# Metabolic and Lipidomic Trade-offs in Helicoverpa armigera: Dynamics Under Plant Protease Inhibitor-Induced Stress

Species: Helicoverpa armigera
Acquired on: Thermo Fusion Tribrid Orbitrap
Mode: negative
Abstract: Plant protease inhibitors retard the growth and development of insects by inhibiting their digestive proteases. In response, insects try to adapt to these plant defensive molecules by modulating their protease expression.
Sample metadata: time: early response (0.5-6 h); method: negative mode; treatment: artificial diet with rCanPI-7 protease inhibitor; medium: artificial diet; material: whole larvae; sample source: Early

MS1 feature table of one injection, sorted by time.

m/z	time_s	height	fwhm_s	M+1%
280.104	40	1.6e4	9	-
299.077	40	1.5e4	11	-
345.121	40	1.4e4	11	-
255.089	40	1.4e4	11	-
399.273	40	1.1e4	9	-
436.125	42	9.1e4	9	-
359.112	42	8.8e4	13	-
790.438	42	7.4e4	9	39
294.156	42	6.6e4	9	-
307.094	42	6.3e4	9	26
401.106	42	4.9e4	7	-
329.220	42	4.9e4	9	-
409.172	42	4.8e4	11	-
474.141	42	4.6e4	7	-
359.115	42	4.5e4	14	-
275.108	42	4.3e4	9	-
364.869	42	4.0e4	9	-
656.223	42	3.9e4	9	-
744.432	42	3.9e4	7	-
299.044	42	3.7e4	7	-
525.308	42	3.5e4	11	-
325.104	42	3.5e4	11	-
359.079	42	3.5e4	9	-
508.183	42	3.4e4	7	-
295.067	42	3.3e4	11	-
587.201	42	3.0e4	9	-
417.141	42	2.8e4	7	-
284.114	42	2.8e4	7	-
384.251	42	2.8e4	7	-
277.156	42	2.5e4	9	-
375.225	42	2.5e4	7	-
375.166	42	2.5e4	13	-
373.115	42	2.2e4	9	-
319.104	42	2.1e4	7	-
459.308	42	2.1e4	18	-
338.088	42	2.1e4	13	-
441.309	42	1.9e4	7	-
289.129	42	1.8e4	16	-
435.188	42	1.6e4	11	-
277.123	42	1.5e4	9	-
335.099	42	1.3e4	7	-
388.126	42	1.3e4	9	-
459.092	42	1.3e4	11	-
363.166	42	1.1e4	7	-
295.140	43	9.0e4	9	-
457.292	43	7.1e4	16	26
419.120	43	6.9e4	13	20
431.156	43	6.9e4	7	-
598.247	43	6.6e4	9	-
574.347	43	6.1e4	9	-
339.166	43	5.5e4	9	-
389.109	43	4.9e4	9	17
433.136	43	4.8e4	11	-
323.111	43	4.3e4	9	-
537.292	43	4.0e4	13	-
409.200	43	3.5e4	11	-
437.203	43	3.0e4	13	-
387.130	43	2.9e4	9	-
369.116	43	2.6e4	7	-
530.284	43	2.6e4	7	-
261.135	43	2.5e4	13	-
281.028	43	2.4e4	7	-
365.181	43	2.4e4	14	-
381.177	43	2.4e4	13	-
273.135	43	2.2e4	16	-
427.174	43	2.1e4	7	-
472.183	43	2.1e4	7	-
447.151	43	2.1e4	9	-
461.240	43	1.9e4	13	-
298.943	43	1.7e4	13	-
523.243	43	1.7e4	9	-
413.266	43	1.6e4	11	-
614.333	43	1.5e4	7	-
387.094	43	1.5e4	11	-
322.141	43	1.3e4	9	-
429.190	43	1.0e4	11	-
491.287	45	5.2e4	11	-
317.067	45	4.7e4	9	-
335.171	45	4.3e4	11	-
298.094	45	3.9e4	7	-
445.116	45	3.8e4	14	-
367.197	45	3.0e4	13	-
289.166	45	3.0e4	11	-
416.266	45	2.9e4	13	-
317.197	45	2.8e4	9	-
365.034	45	2.7e4	11	-
303.145	45	2.7e4	11	-
332.077	45	2.4e4	7	-
287.187	45	2.4e4	11	-
351.167	45	2.3e4	13	-
433.209	45	2.2e4	9	-
437.266	45	2.2e4	20	-
353.182	45	2.1e4	9	-
317.161	45	2.0e4	11	-
422.194	45	1.9e4	9	-
291.145	45	1.9e4	11	-
333.155	45	1.8e4	9	-
463.255	45	1.6e4	18	-
421.208	45	1.6e4	11	-
482.287	45	1.4e4	14	-
283.119	45	1.4e4	9	-
305.161	45	1.3e4	7	-
419.229	45	1.2e4	14	-
492.298	45	1.1e4	7	-
257.140	45	1.1e4	11	-
349.151	45	9.9e3	7	-
287.150	45	9.5e3	9	-
391.189	47	9.0e4	11	21
418.281	47	9.0e4	13	24
451.104	47	5.6e4	14	29
275.187	47	5.4e4	11	-
445.245	47	4.9e4	18	-
480.199	47	3.8e4	9	-
265.952	47	3.3e4	7	-
464.277	47	3.3e4	9	-
462.287	47	3.2e4	9	35
269.046	47	3.1e4	9	-
434.194	47	3.0e4	9	-
361.223	47	2.7e4	13	-
419.193	47	2.6e4	9	-
517.284	47	2.4e4	9	-
371.255	47	2.4e4	9	-
398.132	47	2.2e4	13	-
448.238	47	2.2e4	7	-
357.193	47	2.0e4	14	-
430.227	47	2.0e4	13	-
465.226	47	1.9e4	7	-
286.166	47	1.6e4	9	-
343.140	47	1.6e4	7	-
524.264	47	1.3e4	11	-
255.124	47	1.3e4	16	-
319.176	47	1.2e4	7	-
355.176	47	1.1e4	11	-
238.024	47	1.1e4	7	-
431.229	47	9.9e3	9	-
393.098	49	8.7e4	11	28
403.270	49	7.6e4	11	25
271.155	49	6.3e4	14	-
331.139	49	5.6e4	11	-
941.512	49	5.1e4	11	55
303.217	49	3.6e4	11	-
506.253	49	3.4e4	16	-
612.316	49	3.0e4	13	-
328.056	49	2.9e4	9	-
339.181	49	2.6e4	16	-
309.023	49	2.4e4	18	-
348.149	49	2.0e4	7	-
496.274	49	1.8e4	11	-
299.056	49	1.5e4	11	-
363.239	49	1.5e4	9	-
383.255	49	1.4e4	9	-
500.188	49	1.4e4	7	-
409.164	49	1.3e4	13	-
315.087	49	1.2e4	11	-
385.187	49	1.0e4	9	-
417.250	49	1.0e4	18	-
494.313	51	7.3e4	11	33
299.187	51	6.7e4	14	16
447.260	51	6.7e4	21	24
359.207	51	3.1e4	11	-
497.156	51	2.8e4	9	-
281.046	51	2.0e4	7	-
493.302	51	1.6e4	11	-
297.171	51	1.5e4	16	-
489.270	51	1.3e4	16	-
453.286	51	1.3e4	7	-
322.113	51	1.3e4	20	-
558.340	51	1.2e4	7	-
401.218	51	1.2e4	13	-
266.076	51	1.2e4	11	-
369.228	51	1.0e4	21	-
539.307	51	1.0e4	7	-
408.252	51	1.0e4	9	-
397.271	52	9.0e4	11	23
323.187	52	7.4e4	18	21
598.337	52	6.6e4	11	32
329.245	52	6.3e4	12	-
508.328	52	5.7e4	11	29
594.305	52	5.6e4	13	25
510.284	52	4.3e4	11	-
643.334	52	3.4e4	9	37
411.179	52	2.8e4	18	-
497.276	52	2.4e4	11	-
398.255	52	2.3e4	25	-
269.140	52	2.2e4	18	-
503.227	52	1.7e4	9	-
403.166	52	1.6e4	11	-
439.246	52	1.6e4	12	-
405.205	52	1.4e4	14	-
565.144	52	1.4e4	11	-
289.181	52	1.4e4	16	-
609.269	52	1.2e4	14	-
525.259	52	1.2e4	11	-
505.302	52	1.2e4	7	-
359.171	52	1.2e4	14	-
590.247	52	1.2e4	11	-
309.131	52	1.2e4	11	-
534.248	52	1.2e4	7	-
532.259	52	1.0e4	7	-
446.248	52	1.0e4	18	-
